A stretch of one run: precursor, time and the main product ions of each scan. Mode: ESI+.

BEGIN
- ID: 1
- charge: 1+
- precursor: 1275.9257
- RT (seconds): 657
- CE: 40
mass, abundance
216.9884, 235
232.7505, 26
300.9614, 56
330.2343, 26
613.4816, 358
685.4348, 999
686.4371, 67
END

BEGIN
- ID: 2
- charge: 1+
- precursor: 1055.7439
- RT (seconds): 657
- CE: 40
mass, abundance
124.9373, 113
167.9802, 77
300.9434, 146
300.9870, 99
393.2975, 394
439.2225, 86
685.4347, 999
686.4386, 49
709.3743, 77
784.4850, 390
END

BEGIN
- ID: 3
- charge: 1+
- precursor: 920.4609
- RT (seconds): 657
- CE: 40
mass, abundance
124.9377, 264
167.9798, 230
185.9911, 72
300.9724, 169
325.2125, 75
439.2225, 146
461.2048, 158
504.2476, 59
784.4859, 999
785.4962, 63
END

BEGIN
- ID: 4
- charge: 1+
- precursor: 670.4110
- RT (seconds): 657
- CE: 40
mass, abundance
62.9824, 373
73.8806, 390
95.0862, 502
241.9548, 372
300.9425, 658
300.9831, 999
337.2354, 728
339.1534, 814
340.1579, 682
660.5991, 491
END

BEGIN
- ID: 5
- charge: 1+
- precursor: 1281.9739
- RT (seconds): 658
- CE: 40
mass, abundance
300.9692, 420
619.5254, 73
620.5291, 77
685.4339, 822
686.4382, 999
687.4384, 112
688.4464, 38
714.5671, 75
714.7190, 106
889.6481, 42
END

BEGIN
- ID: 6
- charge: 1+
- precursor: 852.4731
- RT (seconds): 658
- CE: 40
mass, abundance
86.0970, 88
124.9377, 327
146.9820, 93
167.9798, 362
184.0736, 133
325.2108, 108
439.2194, 186
461.2040, 158
504.2421, 97
784.4855, 999
END

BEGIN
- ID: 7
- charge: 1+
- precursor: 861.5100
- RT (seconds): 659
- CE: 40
mass, abundance
145.0281, 62
177.0543, 121
251.0906, 31
273.0703, 54
300.9561, 180
363.9077, 30
667.4517, 52
710.2324, 78
853.1064, 34
861.5047, 999
END

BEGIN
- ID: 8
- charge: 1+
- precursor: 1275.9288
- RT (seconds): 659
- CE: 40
mass, abundance
300.9668, 254
613.4798, 368
614.4869, 33
685.2994, 35
685.4351, 999
686.4417, 94
716.9402, 70
END

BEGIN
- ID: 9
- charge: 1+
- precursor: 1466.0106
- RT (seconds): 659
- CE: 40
mass, abundance
243.0828, 20
300.9449, 134
300.9892, 72
521.3060, 70
523.3274, 78
714.8757, 72
803.5632, 999
804.5645, 64
END

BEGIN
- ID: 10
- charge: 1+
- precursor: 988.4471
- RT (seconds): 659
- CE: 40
mass, abundance
124.9377, 135
167.9796, 230
300.9454, 278
300.9884, 155
325.2119, 120
439.2235, 172
461.2026, 109
709.8353, 173
784.4855, 999
785.4887, 98
END

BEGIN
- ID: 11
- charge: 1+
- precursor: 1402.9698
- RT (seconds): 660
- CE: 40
mass, abundance
105.0704, 29
107.0858, 28
109.1014, 42
121.1013, 34
213.8000, 167
300.9548, 47
306.2793, 43
599.5035, 999
600.5057, 54
740.5181, 40
END

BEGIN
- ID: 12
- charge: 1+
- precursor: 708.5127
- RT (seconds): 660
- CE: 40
mass, abundance
57.0706, 489
300.9579, 882
327.0773, 999
383.1411, 447
439.2011, 725
495.2650, 593
551.3286, 234
607.3901, 645
640.4989, 367
663.4515, 818
END

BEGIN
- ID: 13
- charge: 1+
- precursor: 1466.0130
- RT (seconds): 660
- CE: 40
mass, abundance
184.0743, 45
215.2070, 204
215.2339, 194
300.9681, 126
507.1113, 41
521.3081, 103
523.3209, 95
803.5645, 971
804.5687, 999
805.5702, 55
END

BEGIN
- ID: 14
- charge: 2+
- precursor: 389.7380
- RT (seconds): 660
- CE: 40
mass, abundance
136.9312, 367
154.9418, 419
172.9527, 207
210.9682, 301
228.9787, 184
300.9580, 125
319.1948, 208
455.1869, 545
473.1976, 999
474.2016, 208
END

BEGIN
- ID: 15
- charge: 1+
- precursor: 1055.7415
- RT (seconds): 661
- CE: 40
mass, abundance
124.9376, 92
167.9807, 88
215.8894, 400
270.2076, 48
300.9431, 68
393.2981, 424
461.2047, 79
568.5320, 55
685.4349, 999
784.4875, 543
END

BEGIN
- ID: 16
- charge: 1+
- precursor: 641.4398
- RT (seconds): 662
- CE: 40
mass, abundance
71.2749, 999
71.2800, 768
300.9760, 234
END

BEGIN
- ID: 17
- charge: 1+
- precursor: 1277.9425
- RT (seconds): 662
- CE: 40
mass, abundance
300.9693, 47
615.4926, 269
685.4348, 999
686.4369, 120
END

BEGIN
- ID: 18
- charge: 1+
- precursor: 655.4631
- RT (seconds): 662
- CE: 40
mass, abundance
237.0786, 183
300.9667, 999
317.2091, 696
319.1942, 401
337.2043, 203
373.2330, 271
END

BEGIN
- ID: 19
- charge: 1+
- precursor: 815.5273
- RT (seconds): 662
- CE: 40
mass, abundance
60.0815, 43
81.0705, 27
86.0970, 213
87.1003, 25
124.9999, 190
184.0734, 999
185.0771, 129
300.9716, 31
519.2925, 29
815.5215, 288
END

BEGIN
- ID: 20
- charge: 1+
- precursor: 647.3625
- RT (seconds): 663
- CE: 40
mass, abundance
71.9260, 26
71.9311, 22
71.9397, 6
300.9368, 8
300.9799, 18
632.3387, 8
647.3613, 999
END

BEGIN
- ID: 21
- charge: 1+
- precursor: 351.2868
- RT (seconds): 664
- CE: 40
mass, abundance
52.9060, 11
57.9715, 8
85.0356, 11
90.9769, 24
122.1332, 11
300.9524, 26
319.1935, 24
337.2057, 17
351.2867, 999
END

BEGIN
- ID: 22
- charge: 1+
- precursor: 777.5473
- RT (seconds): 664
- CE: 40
mass, abundance
60.0815, 31
86.0970, 210
87.1002, 26
98.9848, 24
104.1071, 21
125.0001, 185
184.0735, 999
185.0771, 146
300.9540, 25
777.5511, 477
END

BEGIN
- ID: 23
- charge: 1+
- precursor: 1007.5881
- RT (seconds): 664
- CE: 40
mass, abundance
114.9976, 100
225.0399, 135
292.7785, 132
300.9745, 676
334.0549, 135
683.3606, 146
710.1694, 198
909.0775, 147
921.1152, 136
939.6010, 999
END

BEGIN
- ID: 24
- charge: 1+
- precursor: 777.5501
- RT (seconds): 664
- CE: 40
mass, abundance
60.0815, 36
71.0735, 21
86.0970, 202
87.1002, 25
98.9847, 26
125.0000, 168
184.0735, 999
185.0771, 139
777.5511, 480
END

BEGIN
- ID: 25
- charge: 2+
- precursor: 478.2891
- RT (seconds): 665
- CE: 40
mass, abundance
98.9758, 120
158.9966, 94
170.9962, 115
319.1941, 184
337.2048, 112
337.2731, 224
338.1666, 153
350.1666, 482
350.6684, 151
478.2847, 999
END

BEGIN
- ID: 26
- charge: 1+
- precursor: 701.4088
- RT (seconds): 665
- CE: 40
mass, abundance
77.9308, 22
77.9363, 25
81.0700, 11
184.0739, 21
300.9540, 47
319.1937, 17
458.2688, 9
561.4863, 23
701.4079, 999
END

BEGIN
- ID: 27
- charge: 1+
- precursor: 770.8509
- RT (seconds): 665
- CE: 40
mass, abundance
60.0814, 37
71.0735, 22
86.0969, 219
90.9769, 22
124.9999, 185
184.0732, 999
185.0768, 80
186.0775, 26
226.9511, 22
300.9589, 21
END

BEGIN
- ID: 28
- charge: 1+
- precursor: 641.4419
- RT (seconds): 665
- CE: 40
mass, abundance
71.2751, 999
71.2803, 625
300.9756, 290
END

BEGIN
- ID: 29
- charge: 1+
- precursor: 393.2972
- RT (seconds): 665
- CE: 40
mass, abundance
281.1717, 9
300.9708, 15
393.2975, 999
END

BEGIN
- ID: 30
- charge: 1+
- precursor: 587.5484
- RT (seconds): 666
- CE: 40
mass, abundance
57.0707, 7
64.9780, 5
67.0550, 6
81.0705, 6
257.1916, 5
300.9486, 10
587.5467, 999
END

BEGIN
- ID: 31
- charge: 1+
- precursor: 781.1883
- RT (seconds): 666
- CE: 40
mass, abundance
60.0815, 32
71.0736, 24
86.0970, 211
98.9845, 25
125.0000, 173
184.0734, 999
185.0771, 52
END

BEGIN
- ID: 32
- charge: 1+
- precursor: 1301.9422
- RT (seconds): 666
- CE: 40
mass, abundance
300.9793, 43
639.4959, 501
639.6178, 23
640.5010, 46
685.4354, 999
686.4396, 125
END

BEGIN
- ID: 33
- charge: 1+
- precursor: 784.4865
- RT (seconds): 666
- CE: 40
mass, abundance
60.0815, 32
71.0736, 22
86.0969, 205
124.9377, 38
124.9999, 167
167.9799, 35
184.0733, 999
185.0769, 45
461.2028, 21
END

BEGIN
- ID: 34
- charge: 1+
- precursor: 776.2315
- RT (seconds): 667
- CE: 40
mass, abundance
60.0815, 37
71.0735, 21
73.0475, 29
86.0970, 184
125.0000, 165
184.0735, 999
185.0768, 21
299.0620, 23
300.9746, 24
355.0715, 23
END

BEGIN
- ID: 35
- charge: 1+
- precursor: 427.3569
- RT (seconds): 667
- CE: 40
mass, abundance
55.0551, 188
69.0706, 271
81.0705, 216
83.0861, 172
95.0861, 251
97.0652, 128
109.1015, 172
167.0705, 128
409.3472, 168
427.3610, 999
END

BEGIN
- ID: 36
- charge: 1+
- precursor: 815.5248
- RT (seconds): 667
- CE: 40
mass, abundance
60.0816, 36
71.0736, 22
86.0969, 216
87.1001, 24
98.9847, 22
125.0000, 191
184.0734, 999
185.0770, 121
815.5147, 107
END

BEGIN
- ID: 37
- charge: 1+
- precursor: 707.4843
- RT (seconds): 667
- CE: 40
mass, abundance
90.9770, 67
184.0738, 129
185.0760, 65
300.9641, 321
334.0726, 50
506.5650, 50
595.4695, 74
639.4946, 635
640.4981, 98
707.4915, 999
END

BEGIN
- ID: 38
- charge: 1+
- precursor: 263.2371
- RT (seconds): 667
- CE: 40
mass, abundance
64.9781, 202
67.0549, 368
81.0705, 472
90.9772, 125
93.0703, 158
95.0860, 412
109.1015, 249
123.1169, 122
245.2267, 165
263.2343, 999
END

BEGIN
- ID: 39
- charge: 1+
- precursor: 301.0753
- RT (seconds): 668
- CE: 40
mass, abundance
189.0178, 18
216.0279, 25
216.0652, 64
227.0538, 23
245.0790, 58
270.9754, 32
284.9913, 39
287.0049, 23
301.0779, 999
END

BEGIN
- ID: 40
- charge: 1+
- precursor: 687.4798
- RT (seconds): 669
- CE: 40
mass, abundance
67.0546, 147
184.0733, 192
211.0583, 150
216.0460, 713
300.9737, 158
418.2681, 316
502.3594, 175
599.3920, 999
669.4682, 159
END

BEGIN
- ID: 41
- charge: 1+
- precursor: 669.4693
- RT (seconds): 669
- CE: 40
mass, abundance
57.0706, 16
177.0543, 30
184.0734, 30
251.0902, 22
273.0725, 19
300.9378, 14
300.9812, 17
333.2019, 31
340.3200, 17
669.4659, 999
END

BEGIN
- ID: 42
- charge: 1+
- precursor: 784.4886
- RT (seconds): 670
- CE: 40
mass, abundance
60.0815, 36
71.0736, 20
86.0969, 205
125.0000, 174
184.0733, 999
185.0770, 45
214.2291, 23
END

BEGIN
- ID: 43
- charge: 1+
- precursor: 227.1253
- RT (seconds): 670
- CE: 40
mass, abundance
90.9770, 999
158.9641, 184
227.1218, 32
END

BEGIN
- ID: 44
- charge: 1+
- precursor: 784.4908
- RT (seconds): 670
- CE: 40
mass, abundance
60.0815, 35
86.0969, 193
125.0000, 173
184.0733, 999
185.0769, 44
END

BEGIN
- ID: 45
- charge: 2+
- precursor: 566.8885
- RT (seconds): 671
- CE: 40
mass, abundance
90.9771, 790
158.9641, 637
213.3442, 107
226.9516, 999
282.2756, 284
283.2825, 345
294.9391, 130
310.3068, 273
311.3133, 364
362.9261, 409
END

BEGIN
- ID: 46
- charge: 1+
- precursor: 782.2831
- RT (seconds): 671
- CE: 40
mass, abundance
60.0815, 32
71.0736, 21
86.0969, 216
125.0000, 172
184.0733, 999
185.0769, 34
END

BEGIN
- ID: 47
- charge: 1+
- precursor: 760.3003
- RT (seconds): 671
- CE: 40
mass, abundance
60.0815, 37
86.0969, 213
124.9999, 182
184.0732, 999
185.0769, 87
215.8787, 28
END

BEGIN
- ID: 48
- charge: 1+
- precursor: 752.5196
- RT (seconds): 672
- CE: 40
mass, abundance
67.0549, 228
81.0704, 242
86.0969, 695
95.0859, 188
146.9816, 999
184.0733, 431
262.2527, 254
569.4535, 487
693.4457, 530
752.5174, 695
END

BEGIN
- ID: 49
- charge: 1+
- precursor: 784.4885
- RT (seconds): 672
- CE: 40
mass, abundance
60.0815, 39
71.0736, 21
86.0969, 221
98.9845, 21
124.9999, 182
184.0731, 999
185.0769, 47
461.2041, 30
END

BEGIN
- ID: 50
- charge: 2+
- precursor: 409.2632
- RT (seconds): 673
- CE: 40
mass, abundance
81.0705, 191
90.9771, 449
95.0860, 164
226.9520, 119
272.9445, 189
319.1945, 999
320.1984, 164
337.2050, 684
409.2613, 742
499.3269, 191
END

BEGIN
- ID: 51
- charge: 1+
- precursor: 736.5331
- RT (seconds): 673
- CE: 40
mass, abundance
86.0969, 87
87.1002, 24
125.0000, 67
184.0735, 391
185.0771, 98
186.0780, 50
236.1485, 18
320.2565, 23
482.3091, 40
736.5322, 999
END

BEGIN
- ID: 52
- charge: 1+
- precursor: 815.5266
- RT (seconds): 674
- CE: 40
mass, abundance
60.0815, 38
71.0736, 24
86.0969, 209
87.1002, 23
98.9845, 23
124.9999, 173
184.0732, 999
185.0770, 132
END

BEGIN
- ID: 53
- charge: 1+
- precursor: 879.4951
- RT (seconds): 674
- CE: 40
mass, abundance
67.0548, 34
81.0705, 34
95.0860, 40
124.9377, 59
142.9480, 37
268.9799, 64
286.9902, 999
305.0001, 46
461.2045, 56
879.4978, 383
END

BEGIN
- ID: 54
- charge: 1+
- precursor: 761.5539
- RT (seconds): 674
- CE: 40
mass, abundance
60.0815, 45
62.0244, 41
81.0705, 45
86.0969, 228
124.9999, 194
184.0733, 999
185.0770, 188
186.0780, 70
337.2736, 42
457.2322, 265
END

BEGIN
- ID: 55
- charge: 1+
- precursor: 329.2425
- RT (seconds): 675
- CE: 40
mass, abundance
297.0455, 7
300.9472, 6
329.2424, 999
END

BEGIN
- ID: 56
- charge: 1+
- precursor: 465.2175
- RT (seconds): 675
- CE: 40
mass, abundance
90.9771, 375
158.9641, 39
300.9806, 26
329.2426, 999
330.2456, 61
397.2303, 174
465.2241, 42
END

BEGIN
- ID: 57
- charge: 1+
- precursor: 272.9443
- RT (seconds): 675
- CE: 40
mass, abundance
90.9771, 999
204.9572, 208
END

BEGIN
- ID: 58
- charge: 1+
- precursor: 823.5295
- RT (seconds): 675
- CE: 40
mass, abundance
104.9924, 174
184.0733, 600
215.1814, 193
259.0785, 566
281.0605, 198
299.0709, 483
325.2105, 349
521.3076, 512
561.2997, 999
823.5204, 301
END

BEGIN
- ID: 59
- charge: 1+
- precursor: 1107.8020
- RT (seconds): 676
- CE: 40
mass, abundance
259.0789, 147
299.0706, 160
300.9307, 197
300.9921, 209
325.2079, 86
521.3082, 262
561.2992, 208
801.5478, 999
802.5425, 82
823.5314, 360
END

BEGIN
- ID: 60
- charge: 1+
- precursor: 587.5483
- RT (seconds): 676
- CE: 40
mass, abundance
300.9531, 6
587.5481, 999
END

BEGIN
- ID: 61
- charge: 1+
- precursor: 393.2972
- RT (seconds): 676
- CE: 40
mass, abundance
81.0705, 6
281.1723, 7
300.9450, 15
300.9876, 10
393.2971, 999
END

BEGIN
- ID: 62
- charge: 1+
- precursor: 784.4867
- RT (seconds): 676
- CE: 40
mass, abundance
60.0816, 37
86.0970, 216
98.9846, 20
124.9377, 61
125.0000, 178
184.0733, 999
185.0771, 45
461.2039, 138
END

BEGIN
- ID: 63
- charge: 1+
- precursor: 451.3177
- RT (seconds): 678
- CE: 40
mass, abundance
64.9779, 8
90.9768, 10
95.0854, 5
188.0444, 86
214.0944, 13
214.1344, 20
246.9453, 13
300.9666, 8
451.3158, 999
END

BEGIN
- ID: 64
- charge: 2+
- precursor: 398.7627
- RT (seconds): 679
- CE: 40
mass, abundance
56.9655, 130
86.0969, 440
124.9999, 162
163.0155, 163
319.1944, 999
320.1978, 181
337.2049, 692
338.2074, 110
478.3290, 805
479.3320, 177
END

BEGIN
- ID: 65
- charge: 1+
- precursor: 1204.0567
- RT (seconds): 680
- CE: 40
mass, abundance
134.9209, 34
154.8457, 38
300.9691, 158
418.6610, 43
587.5491, 999
588.5524, 56
757.6970, 42
886.2379, 50
END

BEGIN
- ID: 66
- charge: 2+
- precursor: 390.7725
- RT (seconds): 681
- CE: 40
mass, abundance
86.0969, 439
124.9998, 160
163.0154, 158
303.2166, 389
304.2184, 113
321.2273, 999
322.2297, 271
339.2377, 165
478.3287, 879
479.3330, 177
END

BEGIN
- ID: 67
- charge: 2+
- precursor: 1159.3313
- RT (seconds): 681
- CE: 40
mass, abundance
300.9594, 308
597.4827, 141
598.4858, 77
721.4780, 235
780.3949, 80
780.5506, 999
781.5523, 355
782.5518, 101
1538.1163, 161
1539.1060, 166
END

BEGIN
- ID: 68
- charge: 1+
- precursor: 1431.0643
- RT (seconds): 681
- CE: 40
mass, abundance
146.9818, 381
300.8734, 105
300.9311, 258
300.9921, 317
716.6345, 99
721.4761, 189
722.4767, 153
780.5521, 999
781.5573, 889
782.5673, 103
END

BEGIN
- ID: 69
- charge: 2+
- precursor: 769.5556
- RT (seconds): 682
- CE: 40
mass, abundance
125.0000, 312
163.0157, 222
184.0735, 704
300.9707, 85
478.3295, 413
502.3290, 999
503.3320, 193
780.5410, 138
1036.7799, 224
1037.7808, 132
END

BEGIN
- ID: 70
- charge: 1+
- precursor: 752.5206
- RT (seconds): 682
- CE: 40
mass, abundance
57.0706, 152
67.0550, 205
81.0704, 175
86.0969, 778
95.0860, 213
146.9818, 999
184.0734, 641
569.4548, 513
693.4479, 495
752.5143, 743
END

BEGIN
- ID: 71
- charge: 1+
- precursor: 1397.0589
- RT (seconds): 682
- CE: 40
mass, abundance
129.8246, 79
146.9823, 277
184.0724, 105
300.9445, 154
466.5422, 85
721.4769, 221
780.5514, 999
912.2363, 83
1086.2357, 92
1130.9771, 86
END

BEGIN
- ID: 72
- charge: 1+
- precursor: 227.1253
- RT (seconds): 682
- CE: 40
mass, abundance
90.9770, 999
158.9641, 182
227.1218, 58
END

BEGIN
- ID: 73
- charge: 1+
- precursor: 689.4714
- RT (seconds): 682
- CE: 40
mass, abundance
90.9776, 47
184.0737, 96
241.1105, 66
300.9378, 162
300.9810, 290
502.3307, 75
524.8898, 47
549.4883, 86
689.4772, 999
END

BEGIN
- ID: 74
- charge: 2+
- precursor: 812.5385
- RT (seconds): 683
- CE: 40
mass, abundance
125.0000, 145
146.9817, 20
184.0735, 999
185.0773, 43
300.9603, 53
629.4717, 42
710.3466, 21
753.4591, 44
END

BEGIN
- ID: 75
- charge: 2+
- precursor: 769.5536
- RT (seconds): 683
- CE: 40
mass, abundance
125.0000, 252
163.0157, 231
184.0735, 450
215.3844, 77
478.3288, 364
502.3289, 999
503.3322, 188
780.5406, 136
1036.7775, 186
1037.7854, 96
END

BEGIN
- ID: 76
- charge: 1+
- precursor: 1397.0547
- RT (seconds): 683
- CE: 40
mass, abundance
113.8475, 60
146.9818, 153
300.9702, 490
521.1417, 69
597.4896, 82
709.9119, 150
710.0386, 108
721.4754, 241
780.5509, 999
781.5517, 206
END

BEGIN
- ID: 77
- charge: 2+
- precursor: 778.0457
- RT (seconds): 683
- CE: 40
mass, abundance
124.9999, 358
146.9818, 487
184.0735, 999
215.2037, 271
473.1975, 419
478.3288, 441
502.3293, 501
595.4708, 263
719.4622, 574
778.0411, 581
END

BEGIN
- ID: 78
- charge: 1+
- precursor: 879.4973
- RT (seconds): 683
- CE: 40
mass, abundance
124.9377, 50
142.9478, 30
268.9803, 55
286.9903, 999
300.9630, 23
305.0019, 35
437.2033, 30
461.2037, 49
879.4959, 377
END

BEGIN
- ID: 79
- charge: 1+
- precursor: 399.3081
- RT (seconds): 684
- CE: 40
mass, abundance
56.9647, 184
86.0958, 453
125.0000, 185
163.0155, 179
313.2048, 110
319.1943, 999
320.1978, 220
337.2048, 722
338.2084, 150
399.3088, 297
END

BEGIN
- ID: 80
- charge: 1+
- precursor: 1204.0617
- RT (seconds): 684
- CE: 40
mass, abundance
229.1736, 82
300.9604, 503
587.5485, 999
588.5492, 125
711.1791, 126
END

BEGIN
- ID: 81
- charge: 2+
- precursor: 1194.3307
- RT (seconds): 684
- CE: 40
mass, abundance
300.9355, 194
300.9782, 549
597.4815, 170
710.2277, 238
722.4789, 123
780.5529, 999
781.5532, 631
782.5566, 156
1539.0996, 286
1540.1158, 237
END

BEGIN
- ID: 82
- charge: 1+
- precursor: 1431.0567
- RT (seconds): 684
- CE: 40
mass, abundance
146.9817, 334
184.0736, 152
300.9260, 81
300.9684, 606
597.4854, 116
716.6667, 70
716.7141, 77
721.4734, 183
780.5512, 999
781.5484, 166
END

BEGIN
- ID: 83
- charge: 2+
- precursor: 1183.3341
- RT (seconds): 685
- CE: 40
mass, abundance
215.3690, 328
215.3952, 237
502.3221, 223
721.4785, 326
722.4796, 228
780.5506, 999
781.5551, 584
1584.1228, 284
1585.1138, 747
1586.1093, 675
END

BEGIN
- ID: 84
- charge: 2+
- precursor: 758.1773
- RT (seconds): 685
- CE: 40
mass, abundance
125.0000, 133
184.0735, 999
END

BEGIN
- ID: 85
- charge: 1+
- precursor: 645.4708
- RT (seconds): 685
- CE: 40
mass, abundance
59.0806, 20
81.0702, 20
184.0736, 37
300.9557, 126
333.2017, 60
334.3070, 71
585.6644, 19
645.4673, 999
END

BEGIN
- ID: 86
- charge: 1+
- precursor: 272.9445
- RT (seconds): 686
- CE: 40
mass, abundance
90.9771, 999
204.9572, 213
END

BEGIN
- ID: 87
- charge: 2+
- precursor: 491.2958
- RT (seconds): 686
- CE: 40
mass, abundance
98.9757, 112
158.9968, 81
217.0506, 87
319.1941, 208
337.2053, 155
350.1670, 376
350.6683, 127
351.1747, 250
355.2589, 111
491.2950, 999
END

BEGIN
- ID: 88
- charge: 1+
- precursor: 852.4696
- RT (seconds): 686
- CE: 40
mass, abundance
86.0967, 159
124.9373, 426
206.0146, 116
216.0243, 999
300.9585, 337
461.2039, 984
466.2180, 144
499.9214, 121
784.4825, 906
785.4957, 180
END

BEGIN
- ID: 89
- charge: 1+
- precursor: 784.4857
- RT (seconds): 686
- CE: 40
mass, abundance
60.0815, 37
86.0969, 239
124.9377, 214
125.0000, 185
142.9482, 51
146.9817, 33
184.0734, 999
185.0768, 42
461.2037, 523
784.4744, 285
END

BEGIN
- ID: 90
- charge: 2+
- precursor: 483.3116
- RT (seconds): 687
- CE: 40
mass, abundance
81.0705, 470
95.0860, 484
143.0192, 514
155.0190, 860
173.0297, 564
214.5043, 846
321.2277, 999
323.2427, 459
342.1782, 936
343.1864, 718
END

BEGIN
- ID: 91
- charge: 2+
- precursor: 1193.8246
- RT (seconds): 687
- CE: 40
mass, abundance
213.4424, 397
213.4684, 999
300.9556, 366
597.4825, 121
721.4758, 135
780.5512, 841
781.5547, 385
1193.8187, 157
1538.1198, 207
1539.1042, 208
END

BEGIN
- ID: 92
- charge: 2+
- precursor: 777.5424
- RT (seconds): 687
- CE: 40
mass, abundance
125.0001, 162
163.0155, 180
184.0734, 181
473.1977, 196
478.3289, 326
502.3295, 384
649.4224, 230
719.4623, 154
777.5457, 999
1052.7579, 162
END

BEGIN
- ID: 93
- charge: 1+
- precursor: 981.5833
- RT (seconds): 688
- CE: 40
mass, abundance
109.0684, 31
136.8253, 17
300.9654, 106
431.8055, 17
519.5556, 19
608.3782, 17
633.8452, 17
710.4644, 23
814.8198, 22
981.5786, 999
END

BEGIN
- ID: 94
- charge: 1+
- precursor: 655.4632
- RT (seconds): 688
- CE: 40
mass, abundance
122.0823, 54
151.9049, 56
197.9250, 53
213.7618, 999
237.0794, 171
300.9663, 285
309.8816, 53
317.2095, 86
319.1931, 79
337.2035, 117
END

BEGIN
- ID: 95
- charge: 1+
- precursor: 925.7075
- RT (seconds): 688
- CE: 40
mass, abundance
67.0549, 42
73.0473, 40
81.0704, 48
95.0858, 58
300.9409, 70
300.9853, 86
335.2172, 41
710.4355, 36
837.6245, 83
925.7089, 999
END

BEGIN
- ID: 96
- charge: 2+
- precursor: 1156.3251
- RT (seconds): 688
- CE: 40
mass, abundance
163.0154, 201
180.9573, 126
184.0734, 164
319.1937, 119
478.3294, 277
502.3291, 357
777.5450, 426
778.0431, 343
778.5428, 148
1156.3287, 999
END

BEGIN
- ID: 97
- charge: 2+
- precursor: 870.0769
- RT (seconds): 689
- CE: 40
mass, abundance
125.0000, 260
184.0735, 999
319.1937, 185
321.2097, 113
337.2053, 143
339.2217, 108
502.3279, 141
758.5708, 116
870.0694, 417
1078.7714, 123
END

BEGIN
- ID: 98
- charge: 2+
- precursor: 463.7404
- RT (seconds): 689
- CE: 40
mass, abundance
81.0705, 273
86.0970, 702
310.9155, 533
369.9889, 278
425.1523, 618
440.7381, 367
443.1631, 719
463.7409, 999
502.3289, 755
575.5037, 274
END

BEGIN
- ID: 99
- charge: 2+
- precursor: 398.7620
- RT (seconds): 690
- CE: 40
mass, abundance
56.9656, 113
86.0969, 371
125.0000, 139
163.0155, 159
319.1944, 999
320.1980, 163
337.2049, 563
338.2078, 100
478.3291, 696
479.3324, 165
END

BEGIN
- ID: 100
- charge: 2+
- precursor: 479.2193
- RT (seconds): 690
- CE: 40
mass, abundance
71.0736, 155
86.0969, 999
87.1002, 251
125.0000, 381
163.0155, 441
164.0188, 100
184.0736, 136
420.2590, 202
456.2170, 741
456.7186, 307
END

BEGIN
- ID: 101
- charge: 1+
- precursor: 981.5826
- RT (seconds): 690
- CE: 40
mass, abundance
81.0700, 27
98.9749, 24
109.0604, 26
109.0692, 23
300.9679, 45
319.1945, 28
321.0474, 22
339.2176, 26
685.3672, 29
981.5844, 999
END

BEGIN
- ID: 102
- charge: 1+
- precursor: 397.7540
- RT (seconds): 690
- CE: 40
mass, abundance
56.9655, 154
71.0735, 81
86.0968, 427
124.9998, 147
163.0153, 157
184.0732, 56
313.2046, 91
319.1937, 999
337.2043, 587
351.2205, 87
END

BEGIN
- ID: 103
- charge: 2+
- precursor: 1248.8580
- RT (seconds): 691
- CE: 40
mass, abundance
180.9579, 116
184.0731, 138
300.9597, 297
478.3279, 249
502.3296, 340
503.3298, 124
649.4197, 143
777.5410, 999
778.0436, 994
778.5460, 341
END

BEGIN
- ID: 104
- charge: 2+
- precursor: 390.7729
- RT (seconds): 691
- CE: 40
mass, abundance
86.0969, 440
125.0000, 134
163.0154, 151
303.2169, 357
321.2272, 999
322.2298, 268
335.2434, 111
339.2377, 197
478.3287, 878
479.3327, 176
END

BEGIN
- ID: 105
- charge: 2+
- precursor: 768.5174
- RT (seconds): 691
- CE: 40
mass, abundance
125.0000, 174
136.9311, 98
184.0735, 999
216.8255, 97
306.2790, 116
473.1976, 210
502.3307, 88
599.5026, 238
758.5681, 140
778.4686, 334
END

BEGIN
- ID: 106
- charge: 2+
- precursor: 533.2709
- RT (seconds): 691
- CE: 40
mass, abundance
98.9757, 110
297.1190, 153
298.1266, 173
319.1944, 170
321.2098, 109
339.2209, 99
370.1479, 100
379.1531, 122
510.2680, 999
510.7699, 439
END

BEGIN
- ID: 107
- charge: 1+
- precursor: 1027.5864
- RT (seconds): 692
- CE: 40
mass, abundance
219.1310, 492
293.0551, 458
300.9586, 999
319.1950, 731
321.2106, 642
337.2039, 532
339.2223, 629
717.3392, 703
719.3477, 775
981.5807, 761
END

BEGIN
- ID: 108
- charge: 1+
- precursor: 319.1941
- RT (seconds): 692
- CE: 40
mass, abundance
56.9649, 193
71.9517, 48
84.9602, 23
97.9679, 34
110.9756, 82
128.9860, 40
206.9291, 28
239.0963, 22
260.1132, 34
319.1942, 999
END

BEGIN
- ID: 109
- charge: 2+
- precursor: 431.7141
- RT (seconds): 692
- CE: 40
mass, abundance
136.9312, 114
154.9419, 113
319.1944, 182
337.2050, 115
362.2365, 126
408.7119, 999
409.2135, 444
422.7094, 106
424.1923, 126
431.7147, 410
END

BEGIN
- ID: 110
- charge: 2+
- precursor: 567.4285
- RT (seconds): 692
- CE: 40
mass, abundance
86.0958, 306
125.0000, 125
163.0156, 137
319.1944, 999
320.1978, 114
337.2049, 748
398.7615, 266
399.2635, 98
478.3290, 967
479.3325, 156
END

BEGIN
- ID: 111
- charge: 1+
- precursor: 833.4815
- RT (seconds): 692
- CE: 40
mass, abundance
86.0966, 72
117.0329, 63
145.0283, 232
177.0548, 349
184.0739, 168
214.2075, 365
251.0918, 187
273.0735, 157
300.9774, 74
833.4738, 999
END

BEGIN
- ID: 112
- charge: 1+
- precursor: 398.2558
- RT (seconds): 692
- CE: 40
mass, abundance
56.9655, 165
71.0736, 81
86.0969, 407
125.0000, 144
163.0155, 151
184.0736, 55
313.2048, 85
319.1943, 999
320.1977, 88
337.2048, 568
END

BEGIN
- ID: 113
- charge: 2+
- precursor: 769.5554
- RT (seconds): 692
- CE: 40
mass, abundance
125.0000, 270
163.0154, 152
184.0734, 999
473.1980, 194
478.3294, 231
502.3287, 650
503.3311, 135
600.5080, 130
778.4703, 168
779.4736, 180
END

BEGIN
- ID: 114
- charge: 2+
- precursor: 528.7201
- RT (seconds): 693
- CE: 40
mass, abundance
84.9603, 321
86.0969, 394
158.9278, 427
214.9178, 341
232.9282, 999
250.9387, 391
310.9154, 279
481.9360, 712
528.7190, 364
575.5032, 472
END

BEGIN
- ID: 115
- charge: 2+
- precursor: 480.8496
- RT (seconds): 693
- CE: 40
mass, abundance
86.0969, 423
90.9771, 395
224.2375, 188
282.9044, 375
350.8923, 532
412.8630, 268
457.2228, 999
457.7247, 510
458.2193, 246
462.4669, 473
END

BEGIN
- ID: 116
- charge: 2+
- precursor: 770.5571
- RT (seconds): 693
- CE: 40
mass, abundance
125.0001, 338
163.0156, 228
184.0734, 999
300.9642, 155
478.3283, 321
479.3298, 137
502.3291, 716
503.3329, 307
629.5495, 400
1037.7787, 137
END

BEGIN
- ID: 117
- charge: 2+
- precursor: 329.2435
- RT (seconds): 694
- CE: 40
mass, abundance
56.9656, 368
69.0706, 348
81.0706, 389
131.0016, 389
149.0123, 392
197.1195, 685
319.1945, 999
329.2433, 919
337.2050, 741
339.2205, 561
END

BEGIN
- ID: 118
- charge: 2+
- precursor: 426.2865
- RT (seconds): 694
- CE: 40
mass, abundance
86.0970, 195
88.9531, 271
319.1943, 254
337.2048, 183
378.2654, 135
380.2812, 310
396.2757, 170
398.2920, 894
426.2867, 999
532.3766, 200
END

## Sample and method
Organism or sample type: Triticum aestivum
Mass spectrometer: Thermo Q Exactive HF-X Orbitrap
Extract: 80% methanol
Strain: Zhengmai 7698
Method: positive polarity, C18
Material: grain
This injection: sample source: wheat grains; chromatography: Reversed phase; Thermo Hypersil GOLD C18 (100 x 2.1mm, 1.9um)
Study: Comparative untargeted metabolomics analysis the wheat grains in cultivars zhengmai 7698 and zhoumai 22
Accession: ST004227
